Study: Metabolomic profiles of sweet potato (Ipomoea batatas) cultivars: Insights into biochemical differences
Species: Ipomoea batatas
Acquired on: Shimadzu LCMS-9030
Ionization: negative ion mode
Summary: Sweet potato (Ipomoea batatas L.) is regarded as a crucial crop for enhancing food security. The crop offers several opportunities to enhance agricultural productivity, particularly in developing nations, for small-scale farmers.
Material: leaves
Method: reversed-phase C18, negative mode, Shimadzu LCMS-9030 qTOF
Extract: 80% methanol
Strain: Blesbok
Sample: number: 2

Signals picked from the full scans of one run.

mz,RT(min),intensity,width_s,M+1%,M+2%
867.316,4.09,1.1e3,3,-,-
418.217,4.09,8.8e2,3,-,-
546.264,4.09,8.8e2,3,-,-
446.155,4.09,2.2e3,5,-,-
516.243,4.09,1.7e3,2,-,-
793.365,4.09,1.6e3,4,-,-
779.317,4.09,1.5e3,3,-,-
543.245,4.09,1.5e3,2,-,-
999.297,4.09,1.3e3,2,-,-
599.180,4.09,1.1e3,4,-,-
507.188,4.09,9.2e2,5,-,-
739.182,4.09,8.9e2,3,-,-
857.351,4.09,8.8e2,2,-,-
633.220,4.10,2.3e3,13,43,-
763.276,4.10,1.4e3,3,-,-
946.256,4.10,1.2e3,5,-,-
516.267,4.10,1.1e3,2,-,-
565.194,4.10,1.0e3,17,-,-
555.207,4.10,1.0e3,6,-,-
457.114,4.10,9.3e2,4,-,-
877.352,4.10,8.9e2,3,-,-
801.340,4.10,2.9e3,4,53,-
967.273,4.10,2.6e3,4,60,42
589.245,4.10,2.2e3,5,-,-
839.348,4.10,1.6e3,2,-,-
827.227,4.10,1.3e3,2,-,-
547.140,4.10,1.3e3,2,-,-
288.100,4.10,8.4e2,4,-,-
417.213,4.10,2.9e3,6,-,-
545.262,4.10,2.0e3,5,-,-
557.172,4.10,1.0e3,4,-,-
789.246,4.10,9.1e2,3,-,-
249.062,4.10,9.0e2,6,-,-
610.207,4.10,8.4e2,4,-,-
971.397,4.11,9.8e2,6,-,-
837.337,4.11,9.8e2,2,-,-
547.222,4.11,2.4e3,2,-,-
567.119,4.11,1.9e3,6,37,-
395.111,4.11,1.5e3,1,-,-
661.198,4.11,1.2e3,8,-,-
629.128,4.11,1.2e3,5,-,-
836.256,4.11,1.1e3,3,-,-
753.209,4.11,1.1e3,5,-,-
879.366,4.11,1.1e3,4,-,-
839.354,4.11,1.0e3,4,-,-
810.313,4.11,1.0e3,4,-,-
813.234,4.11,8.6e2,3,-,-
879.373,4.11,1.3e3,2,-,-
625.158,4.11,1.2e3,6,-,-
553.134,4.11,1.1e3,6,-,-
997.283,4.11,1.1e3,3,-,-
961.245,4.11,9.4e2,4,-,-
925.356,4.12,1.5e3,4,66,69
859.107,4.12,1.4e3,5,-,-
395.559,4.12,1.2e3,3,-,-
819.253,4.12,1.2e3,5,53,-
594.136,4.12,1.2e3,4,54,-
290.211,4.12,1.0e3,5,-,-
839.316,4.12,9.5e2,2,-,-
835.251,4.12,1.7e3,4,-,-
847.309,4.12,1.3e3,5,-,-
849.237,4.12,1.1e3,4,-,-
899.262,4.12,1.0e3,3,-,-
883.248,4.12,9.9e2,3,-,-
708.113,4.12,8.5e2,4,-,-
497.207,4.13,3.1e3,5,30,19
897.252,4.13,2.2e3,4,48,-
396.126,4.13,1.7e3,2,-,-
809.308,4.13,1.6e3,4,-,-
413.147,4.13,1.5e3,7,-,-
983.266,4.13,1.3e3,4,63,82
647.183,4.13,1.0e3,5,-,-
300.028,4.13,9.8e2,5,-,-
907.237,4.13,9.0e2,4,-,-
923.343,4.13,8.3e2,3,-,-
593.131,4.13,2.9e3,5,-,-
949.151,4.13,1.5e3,4,63,-
475.156,4.13,1.4e3,6,-,-
685.090,4.13,1.3e3,3,-,-
883.256,4.13,1.1e3,3,-,-
735.269,4.13,9.9e2,4,-,-
707.111,4.13,2.4e3,4,-,-
870.333,4.13,2.0e3,4,-,-
602.180,4.13,1.4e3,4,-,-
267.189,4.13,1.4e3,4,-,-
661.198,4.13,1.2e3,8,-,-
727.259,4.13,1.1e3,5,-,-
824.560,4.13,9.7e2,4,-,-
290.230,4.13,8.4e2,4,-,-
537.224,4.13,8.3e2,2,-,-
398.010,4.14,2.8e3,5,22,-
357.100,4.14,1.5e3,4,-,-
567.210,4.14,1.4e3,9,-,-
413.220,4.14,1.2e3,5,-,-
825.300,4.14,1.2e3,3,-,-
369.062,4.14,9.3e2,8,-,-
975.227,4.14,2.2e3,4,-,-
377.182,4.14,2.1e3,14,-,-
411.167,4.14,1.9e3,6,27,-
933.118,4.14,1.4e3,5,52,-
395.377,4.14,8.8e2,2,-,-
462.996,4.14,2.1e3,6,-,-
823.557,4.14,1.7e3,5,-,-
955.401,4.14,1.5e3,4,-,-
499.174,4.14,1.1e3,6,-,-
309.102,4.14,9.0e2,6,-,-
893.184,4.15,2.9e3,3,43,35
893.330,4.15,2.6e3,3,57,28
395.221,4.15,1.3e3,3,-,-
457.209,4.15,1.2e3,15,-,-
930.324,4.15,8.4e2,4,-,-
727.355,4.15,8.2e2,4,-,-
416.990,4.15,3.1e3,6,24,-
373.187,4.15,2.9e3,5,-,-
747.329,4.15,1.0e3,5,-,-
313.035,4.15,9.2e2,4,-,-
386.128,4.15,8.7e2,4,-,-
535.183,4.16,2.3e3,6,-,-
999.226,4.16,1.8e3,4,-,-
289.213,4.16,1.5e3,5,-,-
976.228,4.16,1.3e3,4,-,-
871.324,4.16,1.2e3,5,-,-
783.335,4.16,8.6e2,5,-,-
314.989,4.16,3.0e3,3,-,-
531.279,4.16,1.6e3,2,-,-
392.993,4.16,1.4e3,5,36,-
824.283,4.16,9.7e2,2,-,-
643.206,4.16,2.0e3,6,-,-
579.284,4.16,1.5e3,9,-,-
396.292,4.16,8.6e2,6,-,-
333.108,4.17,1.2e3,6,-,-
905.185,4.17,1.0e3,3,-,-
415.198,4.17,1.9e3,7,34,-
970.625,4.17,1.3e3,3,-,-
724.326,4.17,9.1e2,2,-,-
459.187,4.17,1.0e3,6,-,-
537.198,4.17,1.0e3,3,-,-
724.425,4.17,8.8e2,1,-,-
682.282,4.18,1.6e3,7,-,-
451.204,4.18,1.5e3,3,-,-
536.254,4.18,1.4e3,2,64,-
596.812,4.18,1.1e3,4,-,-
724.629,4.18,9.6e2,2,-,-
791.492,4.19,2.0e3,5,-,-
605.220,4.19,1.8e3,7,-,-
775.474,4.19,1.8e3,4,54,-
887.453,4.19,1.5e3,5,-,-
553.194,4.19,1.3e3,7,-,-
895.270,4.19,1.2e3,8,-,-
724.227,4.19,9.0e2,2,-,-
835.343,4.19,2.5e3,5,55,35
725.346,4.19,2.4e3,7,-,-
799.285,4.19,2.3e3,4,-,-
418.191,4.19,1.9e3,4,-,-
953.385,4.19,1.3e3,8,-,-
793.366,4.19,8.7e2,2,-,-
621.297,4.20,2.6e3,3,-,-
726.513,4.20,2.1e3,4,-,-
678.502,4.20,2.0e3,5,29,-
596.310,4.20,1.6e3,4,48,-
643.202,4.20,1.3e3,3,-,-
724.683,4.20,1.2e3,3,-,-
761.263,4.20,1.1e3,5,-,-
583.208,4.20,9.9e2,8,-,-
741.238,4.20,9.5e2,8,-,-
537.256,4.20,9.5e2,5,-,-
711.398,4.20,9.0e2,5,-,-
424.173,4.20,8.5e2,3,-,-
725.335,4.20,1.8e3,2,-,-
989.624,4.20,1.4e3,3,74,-
533.204,4.20,1.1e3,8,-,-
581.257,4.20,1.1e3,4,46,-
792.496,4.20,8.7e2,4,-,-
725.207,4.20,1.0e3,6,-,-
516.261,4.20,9.3e2,4,-,-
423.168,4.21,2.9e3,5,-,-
740.495,4.21,2.1e3,5,44,-
330.135,4.21,1.5e3,5,-,-
724.649,4.21,1.4e3,3,-,-
432.203,4.21,1.3e3,4,-,-
733.289,4.21,1.1e3,2,-,-
364.177,4.21,1.6e3,4,-,-
659.237,4.21,1.2e3,6,-,-
389.255,4.21,1.2e3,7,-,-
327.088,4.21,1.0e3,7,-,-
621.315,4.21,9.9e2,4,-,-
799.252,4.21,8.7e2,3,-,-
769.241,4.21,1.8e3,8,-,-
639.268,4.21,1.0e3,4,-,-
570.226,4.21,9.5e2,3,-,-
513.203,4.22,2.6e3,6,-,-
721.221,4.22,1.8e3,7,-,-
398.132,4.22,1.7e3,5,-,-
667.286,4.22,1.4e3,8,-,-
515.249,4.22,2.4e3,5,-,-
751.284,4.22,2.3e3,6,38,-
578.269,4.22,2.0e3,6,-,-
275.114,4.22,1.8e3,5,-,-
319.167,4.22,1.4e3,4,-,-
591.210,4.22,1.4e3,8,-,-
